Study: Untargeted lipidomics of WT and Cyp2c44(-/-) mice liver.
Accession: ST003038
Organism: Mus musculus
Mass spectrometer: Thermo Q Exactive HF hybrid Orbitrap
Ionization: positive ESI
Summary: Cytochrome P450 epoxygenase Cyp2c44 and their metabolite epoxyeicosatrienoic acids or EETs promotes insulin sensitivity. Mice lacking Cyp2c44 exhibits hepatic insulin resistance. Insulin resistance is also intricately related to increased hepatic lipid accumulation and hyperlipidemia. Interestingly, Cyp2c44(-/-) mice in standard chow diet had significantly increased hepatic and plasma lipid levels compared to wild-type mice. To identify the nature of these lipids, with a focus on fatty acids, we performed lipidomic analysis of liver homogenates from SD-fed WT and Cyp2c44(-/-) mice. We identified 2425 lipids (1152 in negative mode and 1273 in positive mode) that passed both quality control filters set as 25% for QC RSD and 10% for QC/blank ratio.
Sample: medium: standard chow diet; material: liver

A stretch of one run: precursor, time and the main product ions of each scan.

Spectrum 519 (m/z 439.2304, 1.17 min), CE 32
Ion m/z, Abundance
95.0854, 75
97.0648, 84
99.0438, 81
113.0598, 55
123.0413, 104
123.0798, 110
137.0574, 68
193.0837, 76
207.0988, 58
209.0779, 70
267.1207, 85
300.9868, 58
325.1622, 56
439.2340, 1000

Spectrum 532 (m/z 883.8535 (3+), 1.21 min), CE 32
Ion m/z, Abundance
185.1648, 57
227.1024, 64
298.1387, 62
471.2184, 62
528.2398, 85
813.1331, 790
813.4666, 1000
813.8009, 625
814.1334, 255
883.8544, 127
1219.2050, 54
1219.6943, 96
1220.1868, 56
1221.6907, 70

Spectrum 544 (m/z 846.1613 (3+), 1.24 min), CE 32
Ion m/z, Abundance
183.1484, 80
199.1071, 85
203.1025, 95
227.1019, 134
298.1402, 131
338.1825, 78
775.1191, 572
775.4530, 919
775.7861, 537
776.1198, 361
776.4526, 83
846.1603, 1000
1107.6519, 80
1162.6685, 120

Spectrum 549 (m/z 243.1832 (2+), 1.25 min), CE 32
Ion m/z, Abundance
57.0700, 38
62.0601, 136
81.0697, 101
84.0807, 44
85.0647, 48
102.0912, 828
123.1165, 283
193.1380, 247
202.1070, 61
243.1826, 1000
302.1958, 418
303.1991, 55
345.2376, 79
424.3053, 79

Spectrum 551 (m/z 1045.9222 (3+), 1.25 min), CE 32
Ion m/z, Abundance
287.1414, 26
356.1628, 41
455.2310, 26
1003.5658, 17
1031.2534, 24
1031.5806, 19
1031.9080, 16
1040.2633, 25
1040.5878, 35
1040.9106, 52
1041.2382, 31
1045.9142, 1000
1183.6609, 18
1230.6144, 16

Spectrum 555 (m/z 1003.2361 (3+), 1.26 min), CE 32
Ion m/z, Abundance
217.3858, 20
287.1423, 28
356.1636, 32
455.2277, 25
889.8226, 24
890.1519, 30
965.5345, 23
965.8772, 44
966.2014, 35
989.2163, 29
997.5550, 31
1003.2266, 1000
1119.1339, 22
1230.6174, 23

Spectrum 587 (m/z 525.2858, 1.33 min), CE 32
Ion m/z, Abundance
62.9818, 12
90.9765, 13
97.0650, 10
123.0413, 15
185.9598, 16
202.9910, 9
236.0295, 10
252.9668, 14
253.0570, 23
281.1343, 10
300.9734, 8
321.9337, 11
457.2423, 8
525.2886, 1000

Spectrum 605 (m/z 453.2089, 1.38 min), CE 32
Ion m/z, Abundance
96.9217, 12
112.8956, 46
123.0417, 16
181.0092, 340
182.0124, 13
202.9911, 56
209.0780, 28
248.8695, 25
249.0621, 17
316.9846, 79
338.9679, 19
385.1830, 11
393.1894, 12
453.2099, 1000

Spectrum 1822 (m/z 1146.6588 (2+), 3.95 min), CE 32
Ion m/z, Abundance
184.0729, 938
198.0882, 190
240.0992, 79
351.2158, 41
386.0600, 66
531.2471, 61
550.3293, 104
568.3391, 70
590.3172, 123
670.2778, 53
1135.6666, 68
1136.6779, 46
1146.6641, 1000
1157.6527, 70

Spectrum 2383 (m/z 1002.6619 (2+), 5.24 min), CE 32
Ion m/z, Abundance
184.0729, 821
198.0885, 71
213.2151, 74
459.2479, 187
478.3258, 138
496.3385, 414
497.3416, 75
518.3182, 173
991.6712, 329
992.6794, 129
1002.6588, 1000
1013.6514, 257
1014.6536, 109
1901.2220, 61

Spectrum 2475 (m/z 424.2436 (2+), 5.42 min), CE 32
Ion m/z, Abundance
60.0808, 122
93.0698, 72
109.1010, 74
127.0321, 107
135.0801, 332
184.0899, 74
185.0976, 96
186.1053, 103
296.1250, 90
310.1147, 156
326.1086, 111
402.2512, 73
424.2441, 1000
457.1669, 165

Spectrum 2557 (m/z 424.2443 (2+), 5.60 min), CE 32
Ion m/z, Abundance
60.0809, 107
93.0697, 56
127.0322, 79
135.0801, 245
183.0824, 61
184.0899, 75
184.5938, 62
185.0974, 109
186.1057, 116
230.0957, 56
310.1151, 91
326.1100, 58
402.2489, 67
424.2449, 1000

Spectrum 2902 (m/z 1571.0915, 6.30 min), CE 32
Ion m/z, Abundance
116.4095, 29
124.9995, 67
184.0729, 611
506.3592, 96
524.3697, 390
1047.7347, 1000
1048.7327, 46
1571.0940, 45

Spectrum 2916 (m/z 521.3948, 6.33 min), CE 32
Ion m/z, Abundance
69.0699, 555
81.0695, 548
95.0855, 711
97.0647, 506
109.1011, 793
123.0804, 552
123.1168, 596
151.1471, 423
184.0732, 593
200.9506, 344
213.7683, 1000
251.1706, 336
300.9928, 741
503.4446, 529

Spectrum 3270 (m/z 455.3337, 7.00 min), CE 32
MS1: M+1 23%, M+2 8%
Ion m/z, Abundance
455.1890, 5
455.2173, 11
455.3331, 1000
455.5292, 6

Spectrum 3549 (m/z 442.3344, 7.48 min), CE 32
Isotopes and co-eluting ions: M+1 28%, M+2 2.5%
Ion m/z, Abundance
93.0698, 59
111.0261, 1000
127.0573, 248
169.0678, 475

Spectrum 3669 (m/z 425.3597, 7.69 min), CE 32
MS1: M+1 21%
Ion m/z, Abundance
57.0700, 6
67.0540, 6
69.0695, 5
81.0697, 8
95.0488, 6
95.0852, 8
109.0638, 6
109.1011, 6
123.0799, 7
151.0751, 6
300.9779, 5
425.3593, 1000

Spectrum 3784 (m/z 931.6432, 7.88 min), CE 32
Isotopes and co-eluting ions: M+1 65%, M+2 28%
Ion m/z, Abundance
184.0724, 25
485.3016, 1000
486.3048, 66

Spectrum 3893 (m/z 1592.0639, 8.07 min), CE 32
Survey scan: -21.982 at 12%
Ion m/z, Abundance
124.9995, 130
184.0728, 1000
780.5548, 21
830.5698, 765
831.5736, 40

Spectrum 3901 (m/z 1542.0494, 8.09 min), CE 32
Ion m/z, Abundance
124.9995, 118
184.0727, 1000
780.5540, 705
781.5568, 35
804.5526, 38

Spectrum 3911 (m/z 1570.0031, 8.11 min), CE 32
Ion m/z, Abundance
117.0696, 36
119.0851, 29
121.1008, 33
124.9994, 36
131.0851, 38
184.0728, 280
311.2585, 29
621.4875, 1000
622.4909, 67
623.5028, 66
762.5071, 661
763.5106, 43
780.5553, 30
781.5574, 37

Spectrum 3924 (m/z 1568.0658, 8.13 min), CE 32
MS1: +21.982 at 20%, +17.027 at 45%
Ion m/z, Abundance
124.9995, 115
184.0729, 1000
780.5548, 404
781.5581, 24
806.5700, 342
807.5729, 22

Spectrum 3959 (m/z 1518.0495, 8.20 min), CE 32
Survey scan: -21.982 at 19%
Ion m/z, Abundance
124.9995, 113
184.0728, 1000
185.0762, 59
756.5545, 117
757.5571, 105
780.5545, 264
781.5579, 269
782.5667, 28

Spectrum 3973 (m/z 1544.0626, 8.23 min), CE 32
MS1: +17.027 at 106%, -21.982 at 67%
Ion m/z, Abundance
124.9995, 113
184.0728, 1000
185.0760, 26
756.5538, 66
780.5543, 50
781.5616, 30
782.5698, 509
783.5736, 44
806.5699, 62

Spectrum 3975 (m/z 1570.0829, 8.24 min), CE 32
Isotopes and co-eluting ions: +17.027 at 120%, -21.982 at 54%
Ion m/z, Abundance
124.9995, 110
184.0728, 1000
185.0763, 73
756.5593, 28
757.5598, 21
782.5701, 287
783.5732, 256
806.5688, 31
807.5717, 34
833.5897, 21

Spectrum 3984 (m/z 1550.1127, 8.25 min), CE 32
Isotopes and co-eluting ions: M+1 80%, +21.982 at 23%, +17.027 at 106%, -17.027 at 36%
Ion m/z, Abundance
124.9995, 128
172.2276, 25
184.0728, 1000
768.5544, 32
782.5705, 39
1550.1113, 666

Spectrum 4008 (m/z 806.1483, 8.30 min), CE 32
Ion m/z, Abundance
60.0808, 41
86.0963, 179
124.9995, 111
184.0728, 1000

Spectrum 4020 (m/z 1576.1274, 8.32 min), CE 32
Ion m/z, Abundance
124.9995, 138
175.2293, 27
184.0728, 1000
185.0762, 63
806.5706, 24
1576.1389, 29

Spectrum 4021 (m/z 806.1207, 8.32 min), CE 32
Ion m/z, Abundance
60.0808, 34
86.0963, 147
124.9995, 92
184.0728, 1000

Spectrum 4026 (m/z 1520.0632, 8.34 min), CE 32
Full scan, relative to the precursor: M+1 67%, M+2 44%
Ion m/z, Abundance
124.9995, 123
184.0727, 1000
185.0760, 63
756.5543, 37
757.5576, 29
806.5699, 318
807.5729, 342
